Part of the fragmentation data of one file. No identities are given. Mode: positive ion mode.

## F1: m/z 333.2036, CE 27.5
333.2038:100, 70.0562:3, 98.9847:3, 70.0604:1, 95.0858:1

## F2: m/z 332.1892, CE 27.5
69.0343:100, 193.1589:72, 211.1694:15, 123.1170:6, 98.9847:4, 251.0861:3

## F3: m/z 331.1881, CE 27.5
331.1882:100, 98.9847:22, 127.0392:21, 316.0589:5, 176.9897:2, 273.0399:2, 315.0509:1, 69.0342:1, 81.0341:1, 317.0622:1, 128.0426:1, 165.0707:1, 105.0700:1, 109.0290:1, 231.1081:1, 187.0605:1, 316.0921:1

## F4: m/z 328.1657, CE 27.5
98.9847:100, 328.1656:66, 185.0712:24, 146.0602:20, 158.0602:15, 130.0653:15, 174.9923:10, 231.0765:9, 132.0445:8, 212.0822:7, 301.1550:5, 176.9892:5, 255.1492:4, 116.9950:4, 187.0870:4, 81.0706:3, 108.0811:3, 160.0759:3

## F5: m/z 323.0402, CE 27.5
277.0079:100, 98.9759:80, 116.9863:77, 220.0214:68, 258.9975:58, 134.9966:35, 219.0200:34, 221.0177:31, 299.9782:21, 300.0442:14, 177.0096:10, 56.9658:9, 300.9751:9, 70.0718:9, 261.0308:7, 178.0108:6, 278.0100:6, 240.9880:5, 257.9691:5, 179.0070:5, 153.0074:4, 309.9619:4

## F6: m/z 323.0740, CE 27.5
323.0744:100, 84.0814:6, 70.0660:5, 160.0980:4, 161.1005:4, 97.0293:3, 175.1201:3, 183.1716:3, 199.8329:3, 86.0608:3, 91.0737:3, 249.7574:3, 73.9954:2

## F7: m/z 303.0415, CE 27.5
261.0306:100, 219.0202:22, 262.0321:22, 177.0096:12, 243.0196:6, 284.0468:6, 119.0193:5, 220.0211:5

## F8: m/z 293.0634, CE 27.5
293.0635:100, 159.1683:2, 249.0159:2, 93.0289:2

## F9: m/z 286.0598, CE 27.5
56.9657:100, 150.9915:38, 161.0487:36, 169.0022:34, 179.0592:31, 74.9761:24, 263.0442:14, 281.0550:10, 92.9865:6, 223.0490:5, 219.0541:5, 237.0654:4, 132.9809:4, 174.0080:4, 184.0641:4, 177.0437:3

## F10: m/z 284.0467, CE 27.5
261.0307:100, 219.0201:18, 177.0096:12, 284.0466:5, 119.0193:5, 243.0198:5

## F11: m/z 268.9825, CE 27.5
268.9825:100, 136.9400:3, 70.9911:3, 70.9943:2, 140.0652:1, 250.9713:1, 94.9301:1, 181.9069:1

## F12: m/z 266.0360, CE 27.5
261.0306:100, 219.0201:28, 177.0095:23, 119.0192:10, 243.0196:7, 137.0296:4, 217.0408:4

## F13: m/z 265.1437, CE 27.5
119.0859:100, 105.0704:88, 135.0806:88, 175.0756:82, 203.1065:59, 91.0549:56, 187.1117:56, 95.0497:55, 247.1357:55, 147.0806:53, 69.0343:53, 161.0965:52, 131.0859:52, 121.0652:50, 93.0706:49, 159.0806:48, 111.0445:43, 159.1173:40, 201.1272:40, 145.1013:40, 109.0654:38, 165.0909:35

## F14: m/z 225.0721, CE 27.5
119.0191:100, 142.0352:49, 137.0296:42, 179.0401:32, 101.0087:15, 160.0453:15, 161.0295:14, 176.9825:10, 219.9980:8, 211.0079:6, 98.9758:5, 76.0507:5

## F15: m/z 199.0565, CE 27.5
134.0300:100, 116.9861:50, 134.9966:50, 98.9758:48, 176.0403:36, 116.9725:31, 175.9853:27, 152.0405:23, 119.0192:21, 157.0459:20, 194.0509:19, 137.0297:12, 153.0070:11, 175.0564:10, 116.0195:10, 152.9696:10, 118.0352:9, 136.0457:9, 199.0567:9, 56.9657:8, 131.9954:7, 158.0298:7

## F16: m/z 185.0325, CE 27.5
167.0222:100, 119.0191:75, 128.0141:66, 133.9381:65

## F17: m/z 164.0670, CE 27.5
119.0192:100, 142.0350:75, 137.0296:37, 160.0456:26, 101.0088:19, 100.0248:13, 118.0353:9, 124.0244:5

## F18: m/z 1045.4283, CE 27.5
219.1016:100, 189.0910:21, 174.0676:9, 201.0911:8, 159.0806:5, 131.0857:4, 203.1067:4, 237.1121:4, 129.0700:4, 157.0649:4, 141.0699:3

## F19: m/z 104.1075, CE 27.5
104.1075:100, 60.0817:30, 58.0660:3, 64.0189:1

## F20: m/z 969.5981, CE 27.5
349.1687:100, 659.3834:79, 331.1579:26, 367.1794:20, 390.1956:12, 372.1847:6, 203.0589:4, 237.0436:4

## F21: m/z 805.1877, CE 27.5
198.9854:100, 463.0701:73, 216.9960:50, 301.0171:24, 240.9959:15, 259.0067:12, 228.9959:11, 283.0065:9, 319.0279:8, 180.9744:7, 245.0509:6, 222.0015:5, 174.9855:5, 234.9852:4, 252.9961:4, 481.0794:4, 210.9856:4

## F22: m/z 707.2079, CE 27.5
245.0509:100, 425.1144:51, 365.0960:48, 185.0295:32, 161.0298:17, 173.0298:15, 263.0615:14, 305.0721:14, 197.0297:13, 275.0616:11, 143.0189:10, 215.0403:10, 203.0371:9, 119.0192:9, 227.0403:8, 155.0190:6, 145.0347:6, 203.0539:5, 257.0511:5, 383.1032:5, 167.0188:4, 455.1257:4

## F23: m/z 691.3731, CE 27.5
255.0905:100, 273.1009:65, 365.1637:63, 691.3729:63, 383.1743:53, 347.1530:24, 56.9657:18, 278.1068:12, 406.1901:11, 237.0791:9, 329.1426:9, 243.0905:8, 673.3628:6, 283.0856:5, 261.1008:5, 257.1063:5, 173.0487:4, 217.0741:4, 189.0438:4, 267.0907:4, 147.0329:4, 285.1012:4

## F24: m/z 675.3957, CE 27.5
349.1861:100, 257.1235:59, 239.1129:47, 675.3956:44, 367.1967:43, 331.1755:34, 657.3852:17, 390.2128:14, 372.2022:10, 262.1290:9, 215.1128:8, 211.0816:8, 201.0973:8, 639.3737:7, 313.1646:7, 77.0091:7, 267.1084:7, 271.1389:7, 253.1282:7, 279.1083:6, 69.0707:6, 219.1077:5

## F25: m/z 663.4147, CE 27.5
369.1951:100, 663.4149:67, 259.1219:66, 241.1113:47, 351.1841:45, 392.2110:30, 56.9657:16, 387.2053:10, 282.1381:9, 264.1274:9, 269.1064:6, 374.1997:5, 353.2180:5, 333.1723:5, 217.0752:4, 370.1982:4, 231.0900:3, 239.0956:3, 243.1447:3

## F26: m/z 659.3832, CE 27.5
269.1060:100, 367.1792:83, 659.3825:66, 287.1165:47, 285.1009:45, 56.9656:37, 267.0903:31, 349.1684:28, 231.0903:26, 390.1952:26, 255.0903:24, 292.1219:21, 213.0798:19, 561.3093:18, 273.1008:17, 251.0950:16, 217.0747:16, 385.1898:11, 225.0797:10, 331.1581:10, 203.0592:10, 199.0643:9

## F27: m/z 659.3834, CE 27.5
269.1062:100, 367.1794:83, 659.3828:64, 287.1167:48, 285.1011:47, 56.9657:35, 267.0905:32, 349.1686:28, 231.0905:25, 390.1954:22, 255.0906:22, 561.3098:19, 292.1220:17, 213.0798:16, 273.1010:16, 385.1900:15, 251.0953:15, 217.0748:13, 331.1584:10, 203.0593:9, 225.0801:8, 199.0643:8

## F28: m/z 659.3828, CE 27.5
367.1791:100, 659.3825:65, 349.1683:61, 259.1217:47, 241.1111:31, 390.1952:24, 56.9656:16, 331.1574:11, 385.1897:7, 297.1010:7, 298.1088:6, 239.0956:6, 269.1060:6, 231.0902:5, 264.1272:5, 203.0589:5, 282.1377:4, 217.0749:4, 213.0791:4, 372.1851:4, 146.9966:4, 242.0824:4

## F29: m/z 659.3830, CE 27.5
349.1686:100, 367.1794:28, 331.1580:27, 659.3831:23, 390.1955:11, 56.9651:7, 372.1848:5, 203.0592:4, 146.9966:4, 237.0434:3

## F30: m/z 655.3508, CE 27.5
365.1638:100, 347.1531:94, 655.3519:54, 56.9657:28, 329.1424:28, 388.1797:25, 370.1687:10, 203.0594:6, 237.0778:5, 81.0705:5, 193.0513:5, 81.0343:4, 189.0435:4, 105.0706:4, 255.0892:4, 217.0753:4, 199.0628:4, 149.0237:4, 229.0746:4, 67.0549:3, 243.0907:3, 366.1674:3

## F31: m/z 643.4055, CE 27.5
351.2016:100, 243.1443:48, 643.4055:35, 374.2178:25, 333.1907:20, 185.0660:18, 261.1549:16, 281.1235:9, 203.0764:7, 77.0091:7, 225.1335:6, 266.1601:5, 95.0195:5, 263.1126:4, 227.1126:3, 241.1285:3

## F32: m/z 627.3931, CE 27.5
333.1737:100, 351.1843:64, 315.1631:40, 356.1897:27, 374.2003:19, 56.9657:17, 146.9967:11, 128.9860:7, 263.0956:4, 591.3748:4, 69.9236:4, 165.0074:3

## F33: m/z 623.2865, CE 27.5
605.2724:100, 623.2834:92, 545.2554:81, 95.0862:36, 79.0550:29, 313.2775:29, 382.9008:25, 295.2261:25, 55.0550:23

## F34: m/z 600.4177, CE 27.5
93.0704:100, 221.1541:73, 119.0857:67, 107.0862:62, 95.0862:60, 165.0912:59, 131.0851:58, 91.0547:57, 67.0549:55, 81.0707:52, 83.0861:51, 145.1020:51, 600.4172:50, 157.1008:50, 133.1017:49, 135.0806:47, 520.3544:45, 105.0704:45, 175.1114:43, 545.7703:42, 121.1012:41, 79.0548:38

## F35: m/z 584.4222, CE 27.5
584.4199:100, 105.0703:87, 107.0862:86, 81.0706:72, 145.1011:67, 95.0861:50, 121.1015:50, 91.0545:48, 352.2360:43, 492.3572:43, 143.0856:42, 123.0812:42, 109.1018:41, 84.0875:41, 82.0742:40, 93.0702:40, 221.1552:37, 188.9158:37, 103.9662:37, 122.9824:37

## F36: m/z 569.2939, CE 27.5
569.2933:100, 184.0735:43, 86.0971:12, 185.0771:10, 125.0001:8, 441.2110:3, 60.0817:3, 87.1005:2, 331.1003:2, 407.2400:2, 499.2152:2, 58.0660:1, 104.1073:1

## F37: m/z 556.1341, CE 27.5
98.9758:100, 116.9862:95, 134.9966:69, 193.0021:46, 247.0490:40, 289.0594:38, 56.9657:36, 235.0125:34, 177.0071:34, 163.0391:26, 265.0596:25, 349.0806:25, 367.0915:23, 426.0710:22, 275.0802:19, 237.0285:19, 307.0699:19, 158.9964:18, 150.9915:17, 211.0123:12, 219.0175:12, 253.0229:10

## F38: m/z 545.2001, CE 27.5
545.1996:100, 395.1477:1, 105.0705:1, 365.2681:1, 147.0438:1, 70.0659:1, 81.0340:1, 85.0289:1, 109.1014:1, 137.0600:1, 211.1319:1

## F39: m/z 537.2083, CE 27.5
167.0704:100, 209.0809:39, 353.1233:11, 177.0547:7, 227.0915:6, 132.0446:4

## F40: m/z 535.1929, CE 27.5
207.0654:100, 175.0392:39, 119.0495:24, 147.0442:22, 91.0548:16

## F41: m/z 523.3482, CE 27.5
361.0918:100, 346.0685:40, 362.0955:9, 331.0449:6, 300.0267:6, 153.0183:5, 345.0609:5, 303.0500:4, 315.0497:4, 347.0725:4, 81.0706:4

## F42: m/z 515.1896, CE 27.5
515.1901:100, 81.0709:1, 70.0659:1, 147.0446:1, 383.1475:1, 70.9996:1, 71.0029:1, 107.0863:1, 365.1375:1

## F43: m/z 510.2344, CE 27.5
348.0796:100, 347.0763:38, 333.0561:37, 332.0517:22, 177.0911:19, 163.0754:8, 318.0326:8, 349.0818:7, 137.0598:6, 331.1543:6, 317.0289:5, 153.0184:4, 290.0380:4, 151.0755:4, 221.1172:4

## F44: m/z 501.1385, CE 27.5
193.0497:100, 175.1191:34, 161.0121:19, 219.0176:19, 147.0442:16, 98.9758:15, 178.0261:14, 70.0660:13, 116.9862:12, 56.9656:11, 237.0280:10, 203.0229:10, 177.0072:10, 229.0021:9, 84.9603:8, 143.0015:7, 347.0649:7, 501.1425:7, 185.0121:7, 134.9967:6, 60.0565:6, 116.0709:5

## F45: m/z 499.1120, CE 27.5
181.0497:100, 171.0656:4, 65.0394:3

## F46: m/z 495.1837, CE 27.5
333.0605:100, 318.0371:42, 495.1828:37, 317.0293:6, 301.0345:5, 334.0641:5, 153.0183:4, 290.0421:4

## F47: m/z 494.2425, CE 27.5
69.0343:100, 193.1589:82, 211.1694:42, 332.1892:17, 333.0606:5, 85.0291:4, 123.1172:4, 319.0439:3

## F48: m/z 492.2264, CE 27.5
135.0806:100, 191.1431:94, 69.0343:78, 71.0499:10, 432.1994:6, 121.1014:4, 176.0340:3

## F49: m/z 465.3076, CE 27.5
70.0659:100, 112.0873:25, 465.3076:22, 151.0754:4

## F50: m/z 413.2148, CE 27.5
413.2149:100, 184.0733:1, 85.0291:1, 59.0499:1, 69.0342:1, 71.0499:1, 139.0388:1, 177.0077:1, 251.0919:1

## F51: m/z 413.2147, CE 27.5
413.2148:100, 184.0738:1, 132.0447:1, 139.0393:1, 69.0342:1, 70.0660:1, 85.0290:1, 161.0294:1

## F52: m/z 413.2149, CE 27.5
413.2145:100, 132.0445:1, 70.0658:1, 85.0290:1

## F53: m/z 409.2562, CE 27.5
409.2562:100, 163.0390:2, 81.0706:1, 353.2176:1, 67.0549:1, 95.0860:1, 93.0702:1, 109.1015:1

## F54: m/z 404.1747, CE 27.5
404.1747:100, 253.0385:92, 116.9863:52, 134.9967:49, 98.9758:43, 137.0598:42, 235.0276:39, 276.0543:27, 226.1117:15, 56.9657:14, 153.0070:11, 244.1225:11, 158.0126:8, 344.1519:6, 271.0495:6, 69.9671:5, 140.0015:5, 238.0152:4, 122.0366:3

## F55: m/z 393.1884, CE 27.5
393.1884:100, 98.9759:1, 137.0599:1, 133.1011:1, 81.0704:1, 109.1014:1, 167.0709:1, 116.9858:1

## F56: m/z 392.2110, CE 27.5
369.1950:100, 351.1839:58, 392.2089:22, 56.9657:21, 387.2055:17, 333.1732:13, 374.2000:11, 203.0591:10, 245.1051:7, 370.1975:5, 189.0436:5, 171.0331:4, 185.0477:4, 227.0955:4, 149.0232:3, 315.1643:3

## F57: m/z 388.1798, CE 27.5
365.1638:100, 217.0747:43, 56.9657:39, 388.1803:34, 359.0763:32, 347.1532:31, 283.0855:19, 383.1750:18, 199.0641:18, 245.1057:15, 297.1010:14, 374.0989:12, 227.0962:8, 327.0499:7, 253.1110:7, 69.0707:7, 211.0651:6, 203.0597:6, 167.0351:6, 299.0555:6, 331.0818:5, 366.1656:5

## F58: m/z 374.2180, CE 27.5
351.2021:100, 333.1914:57, 315.1806:27, 374.2198:23, 216.1022:21, 302.1756:14, 330.2061:11, 356.2073:9, 270.1491:8, 352.2045:7, 77.0091:6, 295.1385:6, 95.0195:4, 334.1931:4, 145.1016:4, 244.1344:4, 187.0820:4, 277.1288:4, 298.1810:4, 213.0976:4, 283.1395:3

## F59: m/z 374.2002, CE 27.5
333.1736:100, 351.1842:46, 315.1627:40, 356.1896:32, 56.9657:26, 146.9966:17, 374.1999:12, 128.9861:10, 71.9527:5, 334.1765:5, 165.0074:5, 263.0949:4, 110.9757:4

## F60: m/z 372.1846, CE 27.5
349.1683:100, 372.1843:28, 331.1570:19, 56.9656:8, 217.0746:8, 203.0591:5, 367.1794:5, 237.0428:3

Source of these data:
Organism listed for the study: Macadamia ternifolia
Mass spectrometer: Q Exactive
Title: Reference metabolome of Macadamia ternifolia, several tissues, redundant spectra removed
